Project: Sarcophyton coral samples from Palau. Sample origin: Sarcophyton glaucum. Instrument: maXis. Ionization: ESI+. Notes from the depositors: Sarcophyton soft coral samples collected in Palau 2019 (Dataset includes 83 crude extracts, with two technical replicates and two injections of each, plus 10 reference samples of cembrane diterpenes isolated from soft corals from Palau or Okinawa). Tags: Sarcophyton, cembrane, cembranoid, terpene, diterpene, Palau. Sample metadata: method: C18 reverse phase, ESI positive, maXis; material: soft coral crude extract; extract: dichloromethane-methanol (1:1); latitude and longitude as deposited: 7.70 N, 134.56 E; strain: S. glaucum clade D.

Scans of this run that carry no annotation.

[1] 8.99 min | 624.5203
m/z 165.1392;4 207.1541;6 477.9855;4 540.0043;12 558.0161;5 622.0291;100 624.5202;43.

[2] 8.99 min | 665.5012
m/z 129.9740;18 147.9867;94 538.5183;10 539.5192;6 540.4729;85 541.4760;38 542.4768;5 558.4842;96 559.4872;36 560.4935;8 663.4643;4 665.5002;100.

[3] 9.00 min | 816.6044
m/z 104.0747;24 105.0772;2 132.0733;12 178.0837;3 184.0502;25 185.0553;3 361.2653;3 688.4899;2 798.5947;34 799.6000;21 800.6017;5 801.6036;1 813.5418;2 813.6215;2 814.6210;8 816.6030;100.

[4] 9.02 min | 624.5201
m/z 165.1388;5 207.1541;6 477.9849;5 540.0032;12 622.0287;100 624.5197;47.

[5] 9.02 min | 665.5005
m/z 129.9742;14 147.9868;89 538.5179;14 540.4722;92 541.4764;34 542.4786;8 558.4846;100 559.4865;36 560.4900;7 665.5007;93.

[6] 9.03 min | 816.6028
m/z 104.0745;23 132.0733;10 178.0825;2 184.0507;22 185.0531;2 361.2623;3 472.3564;2 687.4845;1 798.5911;32 799.5953;18 800.5977;6 813.5277;2 814.6154;7 816.6030;100.

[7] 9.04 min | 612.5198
m/z 84.9929;21 95.0517;1 97.0680;2 109.0696;2 121.0707;1 135.0885;1 144.0754;4 171.0418;1 177.1406;6 195.1530;8 196.1562;1 239.2193;4 257.2320;4 275.2433;1 297.1927;25 298.1968;5 355.1779;3 356.2701;2 610.5034;2 612.5195;100.

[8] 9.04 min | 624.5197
m/z 165.1389;5 207.1537;6 477.9839;5 540.0032;12 558.0147;4 622.0289;100 624.5195;42.

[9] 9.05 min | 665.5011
m/z 129.9737;13 147.9868;88 356.1805;7 357.1837;7 358.1849;5 538.5145;10 539.5190;4 540.4729;88 541.4761;35 542.4796;7 558.4841;93 559.4887;37 560.4908;7 663.4669;5 665.4999;100.

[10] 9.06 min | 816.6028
m/z 104.0744;19 132.0731;9 184.0507;16 185.0528;2 361.2652;2 472.3615;1 687.4888;2 745.4916;2 798.5932;32 799.5955;17 800.5974;5 813.5403;2 813.6249;2 814.5928;10 816.6029;100.

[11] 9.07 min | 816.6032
m/z 104.0740;22 105.0782;1 132.0732;11 178.0832;2 184.0510;17 185.0537;2 361.2624;2 472.3638;2 745.4872;3 798.5931;28 799.5952;16 800.5979;4 813.5695;1 813.6231;1 814.5926;15 816.6039;100.

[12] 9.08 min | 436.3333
m/z 101.0379;3 120.0171;3 145.0706;5 178.1117;3 179.0808;3 179.1210;4 198.1302;3 219.1467;3 393.2875;13 394.2963;3 434.3444;7 436.3351;100.

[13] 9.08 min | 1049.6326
m/z 175.0876;1 184.0521;1 203.0550;1 205.1015;1 285.2293;1 311.1918;1 313.2633;1 355.1716;1 371.1714;1 371.2130;1 381.1265;1 449.2516;1 500.4632;1 509.1347;1 518.4890;3 519.4933;1 541.4766;1 575.4291;1 603.3339;1 611.4344;1 669.4636;1 687.4930;1 719.4000;1 734.4402;1 737.4312;1 739.5377;1 745.4782;1 793.3849;2 821.4204;1 822.4021;1 1045.6300;1 1046.6862;1 1046.8636;1 1047.6406;1 1047.7251;1 1049.6344;100.

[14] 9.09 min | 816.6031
m/z 86.0613;2 104.0743;31 105.0782;2 132.0735;13 133.0741;2 178.0844;3 184.0507;19 185.0518;2 361.2642;2 687.4828;1 745.4849;3 798.5916;27 799.5935;15 800.5978;4 813.5582;2 813.6287;2 814.5901;23 816.6038;100.

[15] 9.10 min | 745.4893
m/z 104.0742;1 123.0870;1 184.0501;24 185.0509;1 309.2258;1 311.2436;2 359.2485;2 369.2864;1 428.3660;13 429.3697;4 437.1126;3 438.1203;1 469.2739;1 491.2569;6 492.2601;2 493.2753;8 494.2777;2 495.2892;8 496.2887;2 500.4734;2 501.4787;1 518.4958;2 519.4948;2 687.4828;2 742.4944;1 742.5746;1 743.4726;2 743.5092;2 745.4895;100.

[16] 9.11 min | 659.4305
m/z 84.9935;4 177.0669;4 325.1292;5 325.2020;13 327.1794;5 327.2180;9 339.1808;6 341.1969;8 343.1768;7 353.1608;8 355.1772;100 356.1827;28 357.1905;8 371.1735;7 500.4773;6 518.4868;15 519.4969;5 538.5138;5 656.4541;7 656.5466;30 657.4288;18 657.5516;15 659.4303;41.

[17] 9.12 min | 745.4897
m/z 184.0508;12 309.2307;1 428.3669;7 429.3684;2 471.2925;1 493.2731;25 494.2760;6 745.4897;100.

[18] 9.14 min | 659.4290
m/z 140.0194;5 145.0726;4 151.1221;5 159.0915;5 169.1341;5 262.2376;13 280.2482;9 283.1514;5 323.1845;4 324.1926;4 325.1293;6 325.2028;7 327.1803;5 327.2184;6 339.1826;10 341.1982;16 342.1998;5 343.1786;6 343.2081;6 353.1597;10 355.1771;100 356.1832;51 357.1899;21 371.1720;18 373.1859;5 500.4796;37 501.4832;9 518.4901;44 519.4949;12 520.4949;5 538.5227;8 656.4499;12 656.5458;40 657.4271;30 657.5478;18 659.4298;67.

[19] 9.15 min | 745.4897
m/z 84.9931;2 104.0754;2 184.0503;25 185.0202;1 185.0564;2 217.1754;1 309.2297;2 369.2926;1 428.3664;9 429.3712;3 469.2725;3 491.2553;1 493.2727;23 494.2796;8 495.2860;2 500.4857;1 518.4882;2 687.4828;1 742.5007;2 742.5625;1 745.4895;100.

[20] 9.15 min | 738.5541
m/z 109.0699;8 146.9545;21 159.0927;7 184.0504;100 185.0549;7 243.1930;22 260.2220;85 261.2222;19 263.2220;11 278.2329;17 280.2481;49 281.2504;13 293.2723;20 309.2271;11 361.2615;19 376.3104;18 394.3255;12 425.0921;9 428.3669;20 457.1136;10 494.4718;10 510.4609;9 522.4643;21 523.4650;11 533.4944;25 540.4786;31 541.4813;10 555.4726;14 558.4850;25 559.4885;13 613.5547;7 679.4680;58 680.4741;25 721.5487;7 735.4881;11 738.5457;56.

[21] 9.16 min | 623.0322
m/z 165.1399;9 207.1549;6 262.2365;4 289.9299;4 290.9138;4 331.9425;10 351.9500;5 353.9456;4 393.9625;18 413.9702;11 415.9640;11 455.9825;16 457.9833;6 475.9877;17 477.9851;34 478.9795;4 540.0045;89 541.0081;9 558.0142;26 559.0148;4 623.0324;100.

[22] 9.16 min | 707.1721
m/z 97.0674;2 137.0700;2 161.0704;3 177.0685;4 184.0515;11 223.0444;4 225.0403;4 282.0987;5 284.9922;3 286.9926;2 299.1553;2 301.0484;4 327.2208;3 339.1798;3 343.2147;3 355.0600;6 356.0591;6 357.0596;9 358.0599;2 359.0489;3 361.0175;5 361.2633;3 371.1741;2 387.2090;2 389.2514;2 403.2000;3 429.0801;3 431.0763;3 674.4719;2 675.4316;3 676.4355;3 704.4733;6 704.5743;8 705.4765;9 705.5430;3 707.1708;100.

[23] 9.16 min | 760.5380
m/z 81.0345;5 97.0661;9 109.0713;5 123.0499;6 135.0869;5 147.0885;6 147.9814;6 157.0786;5 161.0708;6 184.0511;89 203.1542;6 211.8961;9 235.1106;5 311.2544;8 313.1635;6 339.2784;8 349.1884;17 409.3749;6 428.3665;9 449.1480;6 457.4092;5 478.3291;7 507.1611;6 619.5155;7 625.5258;11 695.4722;5 698.4926;5 701.4858;7 717.4921;5 729.3947;5 743.3875;5 745.4819;5 757.5760;31 758.4805;9 758.5646;43 760.5400;100.

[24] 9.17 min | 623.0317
m/z 84.9930;5 165.1392;5 207.1540;8 262.2375;4 269.9204;4 289.9298;6 290.9154;4 311.9367;3 331.9426;10 333.9380;5 351.9502;6 353.9453;5 373.9525;4 393.9614;21 395.9613;4 413.9698;12 415.9643;12 455.9830;18 457.9794;6 475.9877;20 477.9850;31 540.0034;84 541.0051;11 558.0143;29 623.0311;100.

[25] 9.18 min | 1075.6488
m/z 184.0488;1 313.2581;1 518.4962;1 549.4822;1 550.4937;1 551.4999;1 687.4713;1 819.4061;1 821.4169;2 822.4219;1 911.5798;2 912.5804;2 913.5784;1 1072.6801;1 1073.6646;1 1073.7283;1 1073.7917;1 1075.6490;100.

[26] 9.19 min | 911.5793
m/z 104.0749;1 184.0510;2 187.0914;1 235.1941;1 304.0812;1 313.2581;1 314.2632;1 321.3002;1 343.1761;1 353.2968;1 371.1736;1 373.1872;1 389.1794;1 405.1850;1 497.3074;1 515.2458;2 516.2508;1 547.4302;1 596.4348;1 655.3351;2 656.3406;1 659.3620;7 660.3682;2 661.3608;1 711.5724;1 727.5928;1 745.4890;3 746.4864;1 747.5043;1 749.5259;1 750.5225;1 771.5048;1 908.6220;2 908.7901;1 909.6234;2 911.5775;100.

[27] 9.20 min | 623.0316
m/z 125.9622;4 165.1389;4 207.1523;4 269.9212;4 289.9298;6 325.2018;6 331.9425;9 351.9508;6 393.9618;19 395.9617;4 413.9716;10 415.9659;12 455.9823;16 457.9791;5 475.9889;17 477.9855;30 478.9848;4 540.0036;86 541.0065;10 558.0158;26 623.0309;100.

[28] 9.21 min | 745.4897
m/z 184.0509;22 239.2199;1 313.2606;2 428.3676;5 429.3708;2 475.3210;1 489.2418;7 490.2461;2 497.3055;16 498.3090;4 499.3157;1 742.5867;1 743.4917;1 743.5810;1 745.4890;100.

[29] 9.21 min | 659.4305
m/z 262.2378;9 280.2495;6 283.1512;10 355.1780;100 356.1816;26 357.1895;4 500.4785;25 501.4841;10 518.4899;32 519.4924;10 641.4391;15 642.4415;5 656.5460;12 657.4512;9 657.5507;7 659.4316;47.

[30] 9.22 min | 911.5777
m/z 104.0752;1 135.0881;1 184.0526;1 299.1747;1 304.0803;1 313.2569;1 314.2645;1 343.1785;1 497.3038;1 515.2451;1 516.2477;2 639.2781;1 655.3356;3 656.3393;1 659.3629;8 660.3705;2 745.4899;8 746.4932;3 747.5015;1 749.5259;1 750.5279;1 771.5074;1 772.5113;1 907.6020;1 908.5996;1 908.7095;1 909.6203;1 911.5773;100.

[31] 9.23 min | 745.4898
m/z 184.0504;16 185.0191;1 185.0540;1 239.2178;1 313.2616;3 314.2615;1 428.3680;3 429.3705;2 469.1177;2 475.3242;1 489.2426;9 490.2443;2 497.3051;19 498.3081;5 499.3113;1 743.4836;1 745.4901;100.

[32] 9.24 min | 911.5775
m/z 313.2592;1 655.3328;3 656.3340;1 659.3627;6 660.3664;2 749.5222;1 750.5258;1 911.5765;100.

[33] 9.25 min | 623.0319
m/z 125.9617;4 289.9278;5 291.9241;4 331.9421;9 351.9486;6 357.1930;4 393.9630;15 413.9701;10 415.9645;11 455.9825;13 457.9780;5 475.9897;16 477.9856;29 540.0045;80 541.0080;8 558.0161;24 621.4169;6 623.0320;100.

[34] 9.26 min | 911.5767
m/z 313.2608;1 314.2644;1 655.3312;2 656.3374;1 659.3635;7 660.3666;2 661.3652;1 749.5236;1 750.5255;1 911.5770;100.

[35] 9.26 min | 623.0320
m/z 289.9297;5 290.9136;4 331.9423;7 351.9502;6 393.9620;17 413.9692;10 415.9656;11 455.9821;16 457.9762;4 475.9900;18 477.9854;30 478.9865;4 540.0040;80 541.0070;8 558.0150;27 621.4165;5 623.0317;100.

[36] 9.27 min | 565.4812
m/z 95.0516;6 109.0690;8 123.0878;5 235.1863;5 239.2217;4 257.2313;6 282.2663;7 309.2293;17 310.2330;5 310.2990;9 313.2609;100 314.2642;20 422.3884;4 547.4649;5 563.4245;8.

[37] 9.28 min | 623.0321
m/z 269.9207;5 289.9299;4 290.9146;5 291.9228;5 329.9487;4 331.9418;10 351.9500;8 353.9467;4 371.1720;6 393.9626;20 413.9684;11 415.9655;10 455.9825;18 457.9772;6 475.9882;21 477.9843;32 478.9854;4 540.0035;93 541.0054;9 558.0145;31 621.4142;10 623.0318;100.

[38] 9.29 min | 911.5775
m/z 184.0513;4 209.1112;1 259.1543;4 280.2458;1 314.2651;1 339.1820;1 343.1794;2 357.1876;1 371.1702;1 373.1853;1 387.1734;1 415.1682;6 471.2341;7 515.2537;1 527.2914;5 561.4055;1 563.2301;1 581.2361;1 619.2951;2 643.4362;1 655.3420;3 656.3268;1 659.3663;5 660.3654;2 683.5222;1 684.5273;1 685.6218;1 745.4761;1 774.5449;1 851.5505;1 908.5416;1 908.6038;1 908.8000;1 909.5605;3 909.6005;3 911.5759;100.

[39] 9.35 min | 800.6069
m/z 104.0746;17 105.0784;1 132.0731;7 184.0505;31 185.0538;3 280.2492;1 485.1114;2 797.5339;2 797.6358;2 798.5305;2 800.6076;100.

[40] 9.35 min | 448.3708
m/z 84.9896;4 135.0543;7 139.0528;7 147.0884;4 149.0667;5 151.0458;5 165.0631;6 179.1160;7 189.0730;6 208.1151;7 212.1409;6 275.2195;4 379.3130;6 403.3916;4 433.3261;4 448.3692;100.
